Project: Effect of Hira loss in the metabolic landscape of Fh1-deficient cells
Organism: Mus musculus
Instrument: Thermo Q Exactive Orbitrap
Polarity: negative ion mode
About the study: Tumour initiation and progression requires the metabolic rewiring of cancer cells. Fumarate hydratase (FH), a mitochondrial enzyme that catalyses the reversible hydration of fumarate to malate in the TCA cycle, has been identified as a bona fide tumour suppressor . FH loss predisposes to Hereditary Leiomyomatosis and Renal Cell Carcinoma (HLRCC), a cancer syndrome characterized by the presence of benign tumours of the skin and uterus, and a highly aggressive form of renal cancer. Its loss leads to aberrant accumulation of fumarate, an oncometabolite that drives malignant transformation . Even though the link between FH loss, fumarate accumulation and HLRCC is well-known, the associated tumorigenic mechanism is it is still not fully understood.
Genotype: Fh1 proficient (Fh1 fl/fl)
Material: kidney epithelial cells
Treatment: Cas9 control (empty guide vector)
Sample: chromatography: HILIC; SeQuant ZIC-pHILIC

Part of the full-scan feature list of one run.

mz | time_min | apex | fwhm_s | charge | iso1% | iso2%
763.228 | 9.07 | 1.5e5 | 7 | - | - | -
125.014 | 9.07 | 1.1e5 | 14 | - | - | -
341.151 | 9.09 | 5.2e5 | 10 | 1 | 8 | -
78.958 | 9.09 | 2.9e5 | 8 | - | - | -
376.139 | 9.09 | 1.8e5 | 14 | - | - | -
211.062 | 9.09 | 1.7e5 | 43 | - | - | -
317.121 | 9.09 | 1.2e5 | 6 | - | - | -
413.136 | 9.09 | 1.1e5 | 14 | - | - | -
328.117 | 9.10 | 8.7e5 | 15 | - | - | -
294.070 | 9.10 | 7.0e5 | 5 | - | - | -
98.967 | 9.10 | 5.4e5 | 5 | - | - | -
112.052 | 9.10 | 4.4e5 | 23 | - | - | -
240.088 | 9.10 | 3.5e5 | 67 | - | - | -
116.035 | 9.10 | 3.1e5 | 15 | - | - | -
178.844 | 9.10 | 3.0e5 | 8 | - | - | -
176.844 | 9.10 | 2.6e5 | 18 | - | - | -
239.093 | 9.10 | 2.1e5 | 34 | - | - | -
180.067 | 9.10 | 1.9e5 | 5 | - | - | -
217.072 | 9.10 | 1.3e5 | 9 | - | - | -
320.092 | 9.10 | 1.2e5 | 7 | - | - | -
375.154 | 9.10 | 9.2e4 | 9 | - | - | -
254.104 | 9.12 | 1.7e5 | 38 | - | - | -
693.263 | 9.12 | 1.7e5 | 8 | - | - | -
89.037 | 9.12 | 1.6e5 | 13 | - | - | -
199.098 | 9.12 | 1.6e5 | 37 | - | - | -
257.067 | 9.12 | 1.3e5 | 14 | - | - | -
122.033 | 9.12 | 1.2e5 | 21 | - | - | -
145.124 | 9.12 | 1.2e5 | 9 | - | - | -
316.117 | 9.14 | 6.9e5 | 16 | - | - | -
245.115 | 9.14 | 5.1e5 | 13 | - | - | -
202.084 | 9.14 | 4.8e5 | 10 | - | - | -
638.215 | 9.14 | 3.8e5 | 9 | 1 | 32 | -
146.046 | 9.14 | 3.3e5 | 36 | - | - | -
345.144 | 9.14 | 3.1e5 | 11 | - | - | -
215.093 | 9.14 | 3.0e5 | 38 | - | - | -
189.077 | 9.14 | 2.2e5 | 44 | - | - | -
170.083 | 9.14 | 2.1e5 | 20 | - | - | -
226.109 | 9.14 | 2.1e5 | 32 | - | - | -
258.100 | 9.14 | 1.4e5 | 10 | - | - | -
152.044 | 9.14 | 1.3e5 | 8 | - | - | -
